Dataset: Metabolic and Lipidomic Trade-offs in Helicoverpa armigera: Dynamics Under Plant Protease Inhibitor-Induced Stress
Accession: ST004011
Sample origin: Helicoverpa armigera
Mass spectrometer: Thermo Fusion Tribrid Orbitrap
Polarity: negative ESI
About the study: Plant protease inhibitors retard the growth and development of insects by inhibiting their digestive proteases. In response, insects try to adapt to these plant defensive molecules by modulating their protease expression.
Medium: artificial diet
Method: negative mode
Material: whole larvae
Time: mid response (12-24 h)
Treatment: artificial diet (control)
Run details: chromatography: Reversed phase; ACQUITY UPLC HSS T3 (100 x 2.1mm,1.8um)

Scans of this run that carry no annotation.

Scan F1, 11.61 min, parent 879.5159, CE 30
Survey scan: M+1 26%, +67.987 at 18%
81.0850 : 3; 105.9086 : 4; 112.0377 : 3; 140.0114 : 4; 239.7545 : 4; 279.2331 : 100; 280.2364 : 69; 281.2486 : 27; 282.2515 : 17; 283.2644 : 27; 284.2681 : 19; 308.8212 : 4; 407.8052 : 4; 407.8359 : 5; 432.3775 : 4; 480.3102 : 8; 481.3111 : 5; 519.6578 : 3; 647.2502 : 4; 743.5437 : 57; 811.5262 : 4

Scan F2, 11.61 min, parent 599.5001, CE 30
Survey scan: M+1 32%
152.5252 : 21; 173.4831 : 100; 173.4926 : 97; 195.5753 : 23; 517.1811 : 22; 553.5027 : 58

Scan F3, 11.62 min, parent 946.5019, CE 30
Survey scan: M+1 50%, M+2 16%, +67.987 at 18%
112.9856 : 13; 125.0153 : 6; 137.0224 : 6; 166.1113 : 7; 181.9648 : 5; 225.0703 : 6; 279.2329 : 100; 281.2487 : 26; 283.2649 : 31; 434.9512 : 7; 480.3093 : 7; 545.8461 : 8; 576.6992 : 7; 617.0251 : 7; 742.5396 : 41; 839.3402 : 7

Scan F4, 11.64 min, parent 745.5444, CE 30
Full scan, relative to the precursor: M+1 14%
140.0114 : 4; 196.0378 : 3; 279.2330 : 66; 280.2365 : 100; 281.2379 : 58; 282.2402 : 10; 282.2526 : 19; 283.2535 : 8; 283.2644 : 15; 284.2684 : 32; 285.2704 : 19; 286.2738 : 7; 481.3097 : 2; 482.3156 : 4; 685.5294 : 3; 745.5511 : 7

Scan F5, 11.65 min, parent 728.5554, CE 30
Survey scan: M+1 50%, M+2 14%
140.0116 : 4; 148.8092 : 3; 148.8180 : 4; 148.8278 : 6; 148.8384 : 7; 148.8476 : 4; 148.8570 : 3; 269.2491 : 29; 277.2175 : 88; 278.2209 : 100; 279.2357 : 77; 280.2367 : 7; 281.2391 : 3; 449.3234 : 5; 450.3272 : 3; 465.3167 : 2; 466.2942 : 4; 466.3295 : 4; 467.3349 : 9; 468.3362 : 8; 728.5511 : 7

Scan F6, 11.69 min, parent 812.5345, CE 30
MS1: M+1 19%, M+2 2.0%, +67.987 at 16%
140.0113 : 2; 152.9957 : 3; 279.2331 : 100; 280.2365 : 90; 281.2391 : 23; 282.2521 : 19; 283.2657 : 24; 284.2679 : 29; 285.2708 : 14; 309.2813 : 2; 480.3080 : 3; 481.3141 : 5; 482.3170 : 5; 515.7646 : 2; 744.5453 : 19

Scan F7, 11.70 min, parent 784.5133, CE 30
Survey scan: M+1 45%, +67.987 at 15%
255.2331 : 30; 277.2172 : 5; 279.2332 : 5; 281.2487 : 100; 452.2795 : 4; 716.5228 : 11

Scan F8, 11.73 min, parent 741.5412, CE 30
140.0115 : 9; 196.0379 : 2; 277.2173 : 36; 278.2210 : 26; 279.2331 : 100; 280.2366 : 74; 281.2487 : 57; 282.2521 : 40; 283.2639 : 12; 284.2680 : 10; 378.1642 : 2; 421.4788 : 2; 452.5291 : 2; 556.8106 : 2

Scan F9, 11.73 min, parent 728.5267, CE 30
140.0112 : 3; 253.8363 : 2; 269.2490 : 28; 277.2175 : 88; 278.2207 : 100; 279.2351 : 85; 280.2365 : 8; 443.9444 : 2; 449.3227 : 4; 450.3272 : 5; 466.3294 : 4; 467.3349 : 9; 468.3373 : 9; 504.8969 : 2; 720.7903 : 2

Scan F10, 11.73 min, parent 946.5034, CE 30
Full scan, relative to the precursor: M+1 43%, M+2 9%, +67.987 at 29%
86.1034 : 3; 88.0029 : 3; 112.9851 : 14; 141.9758 : 3; 236.2217 : 3; 262.0652 : 3; 266.9397 : 4; 270.3092 : 3; 279.2330 : 100; 280.0952 : 3; 281.2489 : 15; 283.2645 : 22; 370.9182 : 3; 400.0845 : 4; 480.3116 : 6; 573.6063 : 4; 629.2142 : 3; 683.3790 : 3; 686.3712 : 3; 742.5399 : 31; 944.1818 : 4

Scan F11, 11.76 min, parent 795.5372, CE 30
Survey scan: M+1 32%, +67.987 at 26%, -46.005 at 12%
168.0428 : 11; 225.9847 : 4; 229.1559 : 4; 255.2333 : 23; 256.2361 : 11; 277.2174 : 100; 278.2210 : 77; 279.2321 : 9; 280.2359 : 9; 281.2490 : 18; 282.2521 : 17; 408.2317 : 4; 466.3307 : 6; 467.3331 : 10; 474.2192 : 5; 727.5502 : 21; 735.5925 : 23; 745.5734 : 4; 775.9285 : 4

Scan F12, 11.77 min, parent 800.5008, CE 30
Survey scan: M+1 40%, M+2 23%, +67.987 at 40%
90.1064 : 3; 114.9965 : 3; 152.9955 : 6; 207.9327 : 3; 259.9287 : 4; 277.2178 : 7; 279.2331 : 100; 281.2331 : 4; 281.2489 : 21; 283.2648 : 29; 297.2798 : 7; 326.7160 : 3; 417.2967 : 4; 433.2731 : 4; 444.2451 : 4; 480.3109 : 3; 544.2203 : 4; 676.6412 : 4; 742.5406 : 9

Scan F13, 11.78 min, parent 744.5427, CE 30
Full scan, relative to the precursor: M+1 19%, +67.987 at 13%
140.0118 : 4; 196.0379 : 3; 279.2331 : 94; 280.2365 : 100; 281.2398 : 36; 282.2521 : 21; 283.2657 : 26; 284.2677 : 35; 285.2708 : 14; 481.3134 : 4; 482.3161 : 4; 744.5460 : 6

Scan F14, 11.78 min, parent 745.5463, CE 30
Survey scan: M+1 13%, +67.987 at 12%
85.9395 : 2; 126.8989 : 2; 140.0114 : 6; 196.0383 : 3; 279.2331 : 66; 280.2364 : 100; 281.2385 : 60; 282.2387 : 6; 282.2522 : 15; 283.2527 : 3; 283.2664 : 21; 284.2686 : 31; 285.2710 : 18; 286.2737 : 6; 309.7936 : 3; 344.2419 : 2; 482.3156 : 3; 745.5511 : 6

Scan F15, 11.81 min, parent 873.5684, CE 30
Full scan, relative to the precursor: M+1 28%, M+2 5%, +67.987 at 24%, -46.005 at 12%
112.9855 : 100; 113.9891 : 4; 745.5853 : 2

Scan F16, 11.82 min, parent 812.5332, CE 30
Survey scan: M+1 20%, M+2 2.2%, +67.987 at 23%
89.9047 : 5; 104.9279 : 6; 115.1186 : 5; 135.0326 : 6; 159.1824 : 5; 176.1686 : 5; 277.2186 : 13; 279.2331 : 100; 280.2366 : 80; 281.2393 : 23; 282.2519 : 14; 283.2641 : 22; 284.2681 : 25; 285.2687 : 6; 547.3269 : 6; 604.5092 : 6; 618.0421 : 6; 713.7242 : 6; 744.5493 : 23; 766.0442 : 7

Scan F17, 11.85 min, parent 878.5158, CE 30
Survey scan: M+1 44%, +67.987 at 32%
79.0728 : 3; 82.0527 : 3; 112.9849 : 4; 123.8300 : 3; 153.1230 : 3; 191.0256 : 4; 192.1716 : 3; 279.2330 : 100; 281.2484 : 19; 283.2648 : 35; 384.7980 : 3; 406.8781 : 4; 406.9097 : 4; 480.3086 : 5; 510.6093 : 3; 650.0130 : 4; 710.4417 : 4; 742.5391 : 30; 814.0488 : 4

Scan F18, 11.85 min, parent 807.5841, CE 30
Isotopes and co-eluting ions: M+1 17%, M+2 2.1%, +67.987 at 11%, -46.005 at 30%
78.9587 : 4; 110.1105 : 2; 118.8514 : 3; 168.0431 : 21; 169.0460 : 4; 192.9804 : 3; 255.2332 : 54; 256.2365 : 62; 257.2394 : 37; 258.2426 : 7; 268.7526 : 3; 277.2166 : 3; 279.2331 : 5; 281.2487 : 75; 282.2521 : 100; 283.2552 : 54; 284.2578 : 15; 312.2073 : 3; 482.3188 : 4; 595.2422 : 3; 747.5960 : 34; 757.5865 : 6

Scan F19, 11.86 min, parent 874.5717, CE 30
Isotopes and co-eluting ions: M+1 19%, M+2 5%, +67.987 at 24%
91.1027 : 4; 112.9854 : 100; 113.9889 : 6; 114.9899 : 6; 279.2329 : 6; 281.2478 : 7; 327.7712 : 5; 341.7465 : 5

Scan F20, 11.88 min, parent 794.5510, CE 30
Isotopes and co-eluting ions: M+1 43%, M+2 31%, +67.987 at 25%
78.9586 : 4; 130.9152 : 2; 168.0430 : 10; 255.2331 : 48; 277.2176 : 40; 279.2330 : 87; 281.2487 : 100; 337.3107 : 2; 446.3053 : 3; 464.3149 : 8; 466.3315 : 4; 480.3106 : 3; 726.5458 : 13; 734.5897 : 22; 744.5545 : 8

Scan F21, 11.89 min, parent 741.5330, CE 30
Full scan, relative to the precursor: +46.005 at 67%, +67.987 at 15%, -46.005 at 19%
76.0606 : 6; 140.0114 : 8; 196.0379 : 8; 209.1110 : 6; 277.2174 : 45; 278.2206 : 36; 279.2333 : 100; 280.2362 : 66; 281.2484 : 49; 282.2520 : 20; 283.2653 : 8; 284.2680 : 9; 294.6986 : 6; 405.1883 : 7; 406.0583 : 7; 443.3435 : 6; 462.1831 : 6; 527.0765 : 6; 582.2294 : 6; 590.9735 : 6; 591.2264 : 7; 741.5256 : 8

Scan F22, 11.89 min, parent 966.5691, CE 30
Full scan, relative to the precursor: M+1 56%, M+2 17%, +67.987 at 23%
95.9151 : 4; 97.9403 : 4; 112.9855 : 100; 126.9417 : 4; 150.8263 : 5; 195.1734 : 5; 281.2487 : 7; 567.6160 : 5; 959.1846 : 5

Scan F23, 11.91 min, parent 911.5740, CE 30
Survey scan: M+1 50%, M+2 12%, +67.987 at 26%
112.9855 : 100; 158.1136 : 3; 180.9732 : 5; 184.1062 : 2; 206.0490 : 2; 219.0058 : 3; 288.2867 : 2; 407.7238 : 3; 715.5764 : 25

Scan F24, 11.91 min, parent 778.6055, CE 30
78.9587 : 5; 168.0429 : 15; 169.0462 : 3; 170.0474 : 3; 227.2017 : 6; 255.2331 : 100; 283.2637 : 2; 480.3100 : 3; 716.5795 : 8; 717.5821 : 11; 718.5876 : 87

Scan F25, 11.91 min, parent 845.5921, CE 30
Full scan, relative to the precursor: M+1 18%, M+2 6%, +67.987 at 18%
84.9332 : 5; 86.9883 : 5; 105.0720 : 4; 112.9855 : 100; 113.9887 : 8; 129.9077 : 4; 160.0330 : 5; 206.8604 : 5; 407.7362 : 5; 605.7698 : 5; 661.2990 : 5; 707.0593 : 6; 716.5800 : 7; 717.5834 : 23

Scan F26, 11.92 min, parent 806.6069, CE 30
78.9588 : 3; 148.8319 : 4; 168.0431 : 19; 169.0462 : 3; 224.0693 : 2; 255.2332 : 67; 256.2365 : 59; 257.2396 : 21; 279.2328 : 2; 281.2488 : 99; 282.2522 : 100; 283.2551 : 41; 480.3098 : 3; 481.3136 : 6; 482.3159 : 4; 746.5909 : 36

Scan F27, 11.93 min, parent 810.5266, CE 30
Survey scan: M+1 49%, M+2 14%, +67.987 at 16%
140.0115 : 2; 196.0380 : 2; 279.2331 : 100; 281.2487 : 27; 283.2643 : 30; 480.3091 : 5; 742.5375 : 9

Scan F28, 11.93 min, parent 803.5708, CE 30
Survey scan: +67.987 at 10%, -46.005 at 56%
78.9588 : 2; 108.9616 : 2; 168.0430 : 11; 224.0679 : 2; 255.2331 : 54; 256.2366 : 34; 279.2331 : 100; 280.2365 : 76; 281.2474 : 3; 480.3087 : 3; 481.3138 : 4; 743.5571 : 17

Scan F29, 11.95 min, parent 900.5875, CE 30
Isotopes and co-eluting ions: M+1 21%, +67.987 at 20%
112.9855 : 100; 113.9887 : 13; 114.9894 : 9; 117.1357 : 5; 148.8156 : 10; 148.8261 : 14; 148.8356 : 25; 148.8452 : 13; 148.8551 : 7; 253.7161 : 6; 469.7288 : 6; 575.6074 : 7; 739.2944 : 6; 819.0798 : 6

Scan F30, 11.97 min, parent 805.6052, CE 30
168.0431 : 11; 224.0695 : 3; 253.2176 : 2; 255.2332 : 68; 256.2365 : 38; 281.2488 : 100; 282.2521 : 72; 480.3092 : 4; 481.3132 : 4; 745.5717 : 18

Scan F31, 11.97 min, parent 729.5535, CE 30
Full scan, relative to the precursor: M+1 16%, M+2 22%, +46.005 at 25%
140.0115 : 4; 279.2331 : 76; 280.2365 : 100; 281.2374 : 43; 282.2414 : 12; 282.2534 : 7; 301.1663 : 16; 302.1677 : 9; 303.1649 : 7; 447.3076 : 2; 448.3130 : 3; 449.3167 : 2; 464.3140 : 3; 465.3187 : 8; 466.3224 : 7; 467.3247 : 5; 729.5564 : 10

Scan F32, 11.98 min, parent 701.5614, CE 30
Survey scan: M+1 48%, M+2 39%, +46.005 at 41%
78.9586 : 9; 81.1083 : 4; 140.0117 : 37; 148.8121 : 6; 148.8184 : 6; 148.8244 : 6; 148.8306 : 14; 148.8380 : 8; 148.8441 : 9; 148.8506 : 8; 148.8565 : 5; 148.8631 : 4; 148.8931 : 4; 227.2026 : 3; 253.2175 : 35; 254.2210 : 16; 255.2335 : 4; 281.2482 : 9; 283.2644 : 10; 299.8764 : 4; 552.3793 : 4; 701.5615 : 100

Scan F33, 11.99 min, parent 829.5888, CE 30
89.0241 : 3; 101.0241 : 2; 168.0429 : 6; 224.0694 : 4; 277.2175 : 14; 278.2205 : 6; 279.2331 : 100; 280.2366 : 53; 281.2487 : 91; 282.2521 : 58; 283.2646 : 6; 284.2680 : 4; 504.3072 : 2; 505.3145 : 3; 506.3253 : 3; 507.3298 : 3; 768.5558 : 2; 769.5594 : 18

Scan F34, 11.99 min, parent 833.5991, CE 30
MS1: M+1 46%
102.9565 : 6; 168.0430 : 4; 225.0735 : 2; 236.2545 : 2; 279.2330 : 77; 280.2365 : 100; 281.2394 : 41; 281.2500 : 14; 282.2540 : 38; 283.2535 : 10; 283.2643 : 20; 284.2687 : 35; 285.2706 : 18; 286.2735 : 4; 509.3428 : 4; 510.3477 : 5; 511.3510 : 5; 715.5745 : 3; 773.5801 : 21

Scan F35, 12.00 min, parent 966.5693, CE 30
110.9731 : 2; 112.9855 : 100; 180.9727 : 5; 279.2342 : 3; 306.3798 : 2; 465.9237 : 2; 610.3362 : 3; 666.4229 : 3; 725.5287 : 3; 843.0099 : 2; 962.9194 : 3

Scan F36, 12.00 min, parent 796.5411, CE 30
255.2335 : 7; 279.2331 : 100; 280.2365 : 27; 281.2378 : 4; 281.2489 : 7; 448.3173 : 3; 464.3151 : 3; 466.3293 : 7; 728.5585 : 16

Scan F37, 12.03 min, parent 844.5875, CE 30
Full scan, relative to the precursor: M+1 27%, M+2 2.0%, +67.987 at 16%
111.9765 : 2; 112.9855 : 100; 113.9887 : 5; 181.7869 : 2; 279.2324 : 4; 595.9733 : 2; 657.5690 : 2; 716.5797 : 23

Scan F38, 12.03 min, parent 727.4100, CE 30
279.2331 : 100; 280.2364 : 76; 301.1662 : 12; 446.3041 : 3; 447.3078 : 4; 464.3149 : 7; 465.3181 : 8

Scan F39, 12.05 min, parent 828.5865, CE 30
168.0431 : 4; 224.0692 : 3; 277.2176 : 17; 279.2331 : 100; 281.2488 : 92; 283.2645 : 8; 504.3104 : 3; 506.3261 : 4; 602.5521 : 2; 768.5547 : 12

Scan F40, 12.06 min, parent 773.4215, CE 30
168.0431 : 9; 217.0721 : 3; 301.1662 : 100; 713.5610 : 41

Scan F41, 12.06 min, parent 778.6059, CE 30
78.9586 : 4; 168.0432 : 13; 170.0468 : 2; 227.2015 : 3; 255.2330 : 48; 480.3088 : 2; 716.5810 : 8; 717.5852 : 11; 718.5887 : 100

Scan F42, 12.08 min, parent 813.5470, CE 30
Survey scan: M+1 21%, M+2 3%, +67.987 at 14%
140.0116 : 2; 279.2331 : 5; 280.2360 : 2; 281.2487 : 100; 282.2523 : 71; 283.2643 : 34; 284.2678 : 28; 297.1785 : 2; 409.7262 : 2; 427.0737 : 2; 445.4648 : 2; 480.3103 : 3; 481.3145 : 3; 646.3187 : 2; 671.8681 : 2; 745.5574 : 17

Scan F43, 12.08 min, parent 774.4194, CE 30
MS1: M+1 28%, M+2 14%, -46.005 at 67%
78.9587 : 2; 121.9679 : 2; 168.0434 : 10; 217.0716 : 2; 291.8404 : 2; 301.1662 : 100; 302.1683 : 66; 602.9045 : 2; 713.5623 : 2; 714.5648 : 46

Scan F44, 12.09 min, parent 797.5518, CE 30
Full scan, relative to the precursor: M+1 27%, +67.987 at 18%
218.8533 : 2; 279.2331 : 100; 280.2365 : 68; 281.2501 : 2; 466.3309 : 7; 467.3355 : 6; 729.5631 : 25

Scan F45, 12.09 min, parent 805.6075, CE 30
78.9586 : 2; 168.0430 : 11; 224.0692 : 2; 253.2174 : 2; 255.2331 : 64; 256.2365 : 36; 281.2488 : 100; 282.2521 : 73; 480.3101 : 4; 481.3124 : 4; 507.3301 : 2; 745.5778 : 21

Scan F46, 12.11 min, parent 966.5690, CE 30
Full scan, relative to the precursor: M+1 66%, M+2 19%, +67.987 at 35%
112.9855 : 100; 180.9726 : 2; 279.2336 : 4

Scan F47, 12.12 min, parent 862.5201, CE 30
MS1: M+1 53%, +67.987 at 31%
102.9564 : 3; 125.8919 : 3; 148.8125 : 5; 148.8222 : 7; 148.8324 : 12; 148.8418 : 6; 148.8520 : 7; 148.8623 : 3; 215.1062 : 3; 248.1331 : 3; 279.2330 : 100; 353.6770 : 4; 446.3058 : 3; 464.3152 : 8; 495.7479 : 3; 619.7317 : 3; 631.1592 : 3; 726.5453 : 26

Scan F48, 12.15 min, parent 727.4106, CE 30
140.0119 : 2; 277.2176 : 3; 278.2205 : 2; 279.2331 : 100; 280.2365 : 76; 301.1663 : 12; 446.3033 : 3; 447.3077 : 3; 464.3155 : 8; 465.3181 : 9

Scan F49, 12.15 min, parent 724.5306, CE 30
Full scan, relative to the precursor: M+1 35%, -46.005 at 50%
100.9336 : 25; 158.9755 : 15; 179.9567 : 3; 179.9993 : 3; 216.9024 : 4; 234.0830 : 3; 277.2174 : 100; 279.2331 : 28; 328.0277 : 4; 396.0793 : 4; 446.3044 : 5; 464.3167 : 10; 472.4688 : 3; 510.2001 : 3; 510.2456 : 4; 564.2570 : 3; 567.1155 : 3; 599.0507 : 4; 628.6895 : 3

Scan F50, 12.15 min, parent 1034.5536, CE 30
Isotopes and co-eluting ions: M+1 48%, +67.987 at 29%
109.9480 : 7; 112.9855 : 100; 180.9729 : 11; 406.9836 : 6; 407.0235 : 7; 407.0522 : 7; 678.2091 : 5

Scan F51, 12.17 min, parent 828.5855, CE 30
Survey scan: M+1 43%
168.0432 : 2; 224.0689 : 3; 277.2173 : 14; 279.2331 : 100; 280.2367 : 3; 281.2487 : 91; 283.2647 : 6; 504.3077 : 3; 506.3266 : 4; 768.5538 : 11

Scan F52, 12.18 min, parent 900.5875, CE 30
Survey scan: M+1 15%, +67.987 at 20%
100.0628 : 4; 107.0650 : 3; 109.9513 : 3; 112.9855 : 100; 113.9886 : 10; 114.9896 : 4; 141.1743 : 5; 174.9215 : 4; 279.2326 : 8; 280.2365 : 5; 407.0295 : 4; 407.0603 : 4

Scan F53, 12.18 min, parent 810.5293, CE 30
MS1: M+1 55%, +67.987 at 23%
86.0529 : 2; 97.1302 : 3; 107.0501 : 2; 140.0114 : 3; 196.0378 : 4; 277.2180 : 5; 279.2330 : 100; 281.2488 : 21; 283.2646 : 30; 343.0523 : 2; 407.8151 : 3; 407.8447 : 3; 435.1479 : 3; 480.3094 : 4; 611.7586 : 2; 718.4224 : 3; 738.4431 : 2; 742.5408 : 11

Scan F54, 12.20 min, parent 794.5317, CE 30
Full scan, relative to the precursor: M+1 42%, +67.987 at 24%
255.2331 : 4; 277.2179 : 4; 279.2331 : 100; 281.2488 : 8; 446.3037 : 4; 464.3154 : 11; 726.5435 : 9

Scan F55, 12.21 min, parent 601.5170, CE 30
85.0955 : 21; 120.1151 : 23; 145.9058 : 20; 148.8137 : 33; 148.8203 : 38; 148.8267 : 37; 148.8337 : 100; 148.8403 : 53; 148.8471 : 46; 148.8531 : 32; 148.8845 : 19; 153.1901 : 21; 223.8207 : 22; 304.2319 : 22; 318.1042 : 25; 413.3183 : 25; 473.4173 : 28

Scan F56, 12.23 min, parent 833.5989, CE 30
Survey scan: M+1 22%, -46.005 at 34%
80.9611 : 3; 102.9565 : 4; 158.2081 : 3; 168.0431 : 6; 188.0407 : 3; 191.1150 : 3; 279.2331 : 86; 280.2365 : 100; 281.2384 : 50; 282.2404 : 9; 282.2538 : 8; 283.2661 : 20; 284.2681 : 39; 285.2709 : 22; 286.2729 : 4; 291.0471 : 3; 440.8711 : 3; 509.3420 : 4; 773.5803 : 17

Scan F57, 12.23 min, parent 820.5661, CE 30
78.9589 : 7; 122.9849 : 2; 168.0431 : 38; 169.0463 : 4; 269.2478 : 3; 270.2523 : 3; 277.2174 : 49; 279.2330 : 88; 281.2491 : 15; 282.2523 : 5; 283.2648 : 23; 474.3352 : 3; 492.3453 : 4; 508.3406 : 4; 752.5612 : 5; 759.6038 : 4; 760.6058 : 100; 770.5691 : 7

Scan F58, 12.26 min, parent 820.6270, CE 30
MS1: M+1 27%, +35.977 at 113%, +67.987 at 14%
78.9589 : 8; 168.0431 : 44; 169.0466 : 4; 269.2494 : 3; 270.2523 : 3; 277.2175 : 35; 279.2331 : 62; 281.2492 : 11; 282.2519 : 3; 283.2649 : 18; 492.3468 : 4; 508.3420 : 2; 752.5590 : 3; 759.6022 : 4; 760.6058 : 100; 770.5709 : 4

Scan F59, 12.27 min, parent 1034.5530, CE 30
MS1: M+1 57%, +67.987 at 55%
77.8916 : 4; 112.9855 : 100; 122.0787 : 4; 124.9401 : 4; 154.0249 : 4; 180.9728 : 10; 200.7619 : 4; 259.9981 : 4; 267.8873 : 4; 455.8434 : 4; 691.7408 : 4; 698.1724 : 4; 703.0787 : 4; 720.9782 : 4; 818.9727 : 5; 887.8460 : 5

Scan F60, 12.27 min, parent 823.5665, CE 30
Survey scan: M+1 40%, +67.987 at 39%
81.1034 : 6; 105.1278 : 8; 277.2174 : 100; 278.2210 : 75; 279.2332 : 44; 280.2367 : 32; 281.2480 : 9; 283.2648 : 12; 284.2679 : 8; 398.3301 : 8; 494.3622 : 8; 708.5929 : 8; 755.5797 : 15

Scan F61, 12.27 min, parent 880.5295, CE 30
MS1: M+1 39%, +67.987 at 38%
78.0833 : 5; 112.9850 : 4; 148.8188 : 8; 148.8244 : 8; 148.8302 : 19; 148.8375 : 12; 148.8430 : 9; 148.8490 : 9; 148.8547 : 6; 205.2138 : 4; 268.9017 : 4; 277.2184 : 4; 279.2328 : 6; 281.2488 : 100; 283.2642 : 33; 286.1313 : 4; 623.0648 : 5; 652.0120 : 4; 744.5549 : 32; 749.5404 : 5; 839.7460 : 5; 872.2205 : 4

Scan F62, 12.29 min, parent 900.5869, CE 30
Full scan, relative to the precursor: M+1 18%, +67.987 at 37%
84.1187 : 6; 110.1305 : 6; 112.9548 : 6; 112.9855 : 100; 113.9884 : 13; 136.1547 : 6; 159.0194 : 6; 355.1109 : 6; 406.8537 : 7; 406.8868 : 9; 554.1891 : 7; 713.9432 : 7; 784.5792 : 7

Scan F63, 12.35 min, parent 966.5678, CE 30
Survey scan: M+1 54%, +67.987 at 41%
112.9855 : 100; 180.9727 : 3; 226.7469 : 2; 279.2332 : 5; 290.3103 : 2; 324.0800 : 2; 406.7408 : 3; 406.7815 : 2; 406.8112 : 3; 422.1663 : 2; 763.9340 : 2
